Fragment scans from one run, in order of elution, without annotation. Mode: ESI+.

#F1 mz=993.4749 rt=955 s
163.039 77
164.037 5
299.207 5
317.213 8
479.244 63
480.246 29
480.355 5
481.292 6
497.257 100
498.257 49
499.263 8
639.248 5
709.702 4

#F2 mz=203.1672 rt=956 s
67.054 15
69.071 8
79.054 20
81.069 33
91.054 39
93.069 27
95.086 28
105.070 100
106.074 9
107.086 17
109.102 15
119.086 63
120.091 8
121.102 15
131.084 11
133.102 48
145.104 9
147.115 58
148.124 9
159.119 7
160.127 7
161.133 17

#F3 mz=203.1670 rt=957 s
67.055 18
69.070 8
79.053 13
81.069 25
91.055 35
93.069 21
95.086 26
105.070 100
106.073 6
107.086 13
109.103 17
117.068 8
119.087 39
120.091 6
121.101 13
131.089 6
133.102 31
145.101 10
147.117 54
148.120 7
159.118 6
161.135 9

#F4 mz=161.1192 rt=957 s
62.015 5
63.022 5
77.040 10
79.055 11
89.039 100
91.057 5
105.068 5
105.089 8
107.048 5
117.037 21
135.051 10
145.033 9

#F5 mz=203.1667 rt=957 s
67.054 21
69.069 13
79.054 15
81.070 26
91.054 46
92.057 6
93.070 22
95.086 28
105.070 100
106.074 8
107.086 15
109.101 20
117.071 6
119.085 58
121.102 15
131.084 7
133.101 40
145.102 8
147.117 58
148.122 6
161.133 15
175.148 6

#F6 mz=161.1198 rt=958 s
63.021 5
77.038 8
89.038 100
105.071 9
107.060 9
117.032 22
135.043 16

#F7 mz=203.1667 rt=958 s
67.054 18
69.070 11
77.037 6
79.054 18
81.069 27
91.055 47
93.070 22
95.085 30
105.070 100
106.076 6
107.086 21
109.102 16
119.086 64
121.102 13
131.087 9
133.102 45
145.104 9
147.117 64
148.122 9
159.119 6
161.134 11
175.152 5

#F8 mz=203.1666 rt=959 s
67.054 27
69.071 9
79.055 18
81.070 26
91.054 44
93.070 20
95.086 25
105.070 100
106.073 11
107.087 23
109.101 16
117.069 8
119.087 48
120.087 7
121.105 10
131.085 15
133.102 39
145.102 13
147.117 60
159.116 7
161.132 17
175.152 7

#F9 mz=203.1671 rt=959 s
67.055 17
69.069 10
77.039 4
79.055 13
81.070 28
91.055 46
93.072 17
95.085 30
105.070 100
106.076 9
107.084 20
109.101 26
117.071 5
119.087 44
121.104 8
131.090 10
133.102 39
145.100 13
147.118 56
148.120 7
159.117 6
161.134 12

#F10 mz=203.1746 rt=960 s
67.054 19
69.070 7
79.055 15
81.069 26
91.055 42
93.070 26
95.086 29
105.070 100
106.075 10
107.086 19
109.102 14
117.068 7
119.086 53
121.101 9
131.085 10
133.101 50
134.105 7
145.104 10
147.117 56
148.119 7
161.137 12
203.178 7

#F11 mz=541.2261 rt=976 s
145.031 12
177.055 100
178.055 13
509.223 3

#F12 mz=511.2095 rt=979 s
69.070 5
109.110 5
147.047 5
163.041 100
164.048 6
177.054 14
181.050 7
207.067 6
221.085 9
243.096 6
257.117 9
313.184 12

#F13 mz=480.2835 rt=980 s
113.052 6
163.039 100
164.039 5
179.073 6
181.048 5
193.083 6
205.086 9
215.103 8
220.059 5
229.123 5
297.184 29
301.196 5
315.192 11
316.207 7
320.179 6
357.209 34
358.211 5

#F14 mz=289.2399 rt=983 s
69.071 13
79.053 13
81.070 68
93.070 48
95.087 48
97.102 12
105.069 23
107.085 57
109.101 38
119.084 16
121.101 100
122.104 12
123.118 22
135.118 28
147.118 18
149.132 45
161.133 25
163.149 13
175.150 14
201.162 14
215.178 12
271.240 15

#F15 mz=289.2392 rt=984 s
69.071 14
79.055 23
81.070 100
91.054 19
93.070 83
95.086 81
105.070 28
107.086 76
109.103 31
119.087 25
121.103 94
123.118 26
133.102 14
135.119 43
147.116 22
149.133 76
159.116 17
161.133 41
163.150 22
175.147 18
215.181 18
271.243 21

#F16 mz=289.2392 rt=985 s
67.054 19
69.071 15
81.070 100
91.054 16
93.071 56
95.087 61
105.071 29
107.086 66
109.102 43
119.085 44
121.103 99
123.118 23
133.105 14
135.118 43
147.116 26
149.135 50
159.117 18
161.132 36
163.147 31
173.134 15
175.149 23
271.246 16

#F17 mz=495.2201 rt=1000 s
135.045 6
137.024 9
145.028 7
163.039 100
164.035 6
177.051 5
203.071 9
321.113 7
339.129 6
365.100 18
367.114 11
367.181 6
477.239 6
478.265 6

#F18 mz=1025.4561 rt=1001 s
163.039 43
315.210 5
333.209 5
495.237 32
496.240 10
511.248 5
512.294 5
513.249 100
514.185 9
514.250 51
989.467 6

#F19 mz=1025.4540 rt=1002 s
163.040 49
164.047 5
333.204 25
495.238 47
496.241 21
496.346 6
497.247 6
513.250 100
513.455 9
514.249 52
515.271 11
657.262 5
843.450 4

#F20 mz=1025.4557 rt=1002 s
163.038 49
164.045 3
316.289 3
333.204 13
334.221 7
383.098 3
495.234 35
496.245 9
497.256 4
513.245 100
514.255 31
515.252 7
674.261 5
988.484 3

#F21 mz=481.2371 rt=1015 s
91.053 4
119.052 5
147.044 100
148.048 14
163.033 11
205.081 6

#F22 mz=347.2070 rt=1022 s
67.054 7
95.053 7
107.085 9
121.106 7
133.080 6
137.060 51
151.077 100
152.078 12
163.145 12
165.088 7
177.090 15
177.118 13
178.109 7
191.108 25
199.115 6
199.181 6
204.108 7
205.124 32
206.120 6
231.136 7
269.211 6
283.170 6

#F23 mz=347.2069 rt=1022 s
93.068 5
95.084 5
107.087 6
109.102 7
131.081 6
133.066 8
135.129 5
137.061 39
151.076 100
152.083 5
159.080 8
163.144 9
165.088 8
173.101 11
177.092 17
187.116 5
191.104 20
203.107 7
205.121 24
218.132 5
231.162 5
297.193 4

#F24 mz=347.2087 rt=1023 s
81.069 6
93.067 6
95.085 6
97.099 5
105.078 5
109.100 8
121.099 6
123.115 6
137.059 36
151.076 100
152.077 11
163.074 6
163.150 7
165.096 5
167.066 5
175.079 10
176.078 5
177.092 17
191.109 12
205.126 31
206.139 5
217.119 11

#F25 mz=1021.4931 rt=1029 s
177.055 76
178.061 8
317.204 5
493.249 38
494.257 6
494.295 8
494.374 5
511.267 100
512.269 32
513.279 11

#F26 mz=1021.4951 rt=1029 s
177.054 76
177.125 4
178.058 6
493.262 30
493.414 6
494.266 17
511.266 100
512.277 33
513.275 5

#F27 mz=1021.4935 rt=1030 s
177.055 100
178.057 13
242.295 5
317.239 5
493.257 28
494.264 15
511.268 93
511.418 7
512.270 38
512.354 12
513.278 9

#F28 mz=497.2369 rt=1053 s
145.030 17
163.037 20
177.054 100
178.057 9
193.084 6
271.165 4

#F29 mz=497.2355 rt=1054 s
111.119 3
145.031 7
149.059 3
163.042 11
177.056 100
178.059 16
193.078 3
350.265 3

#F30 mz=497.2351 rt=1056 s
145.029 10
147.046 2
163.040 4
177.055 100
178.058 15
193.092 4

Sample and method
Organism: Eremophila rugosa
Mass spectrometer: micrOTOF-Q II
Phylogenetic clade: h14
Setting: eremean
Material: leaf extract
Study: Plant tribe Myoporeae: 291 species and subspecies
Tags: Eremophila, Scrophulariaceae, Myoporeae, diterpenoid, serrulatane, viscidane
Accession: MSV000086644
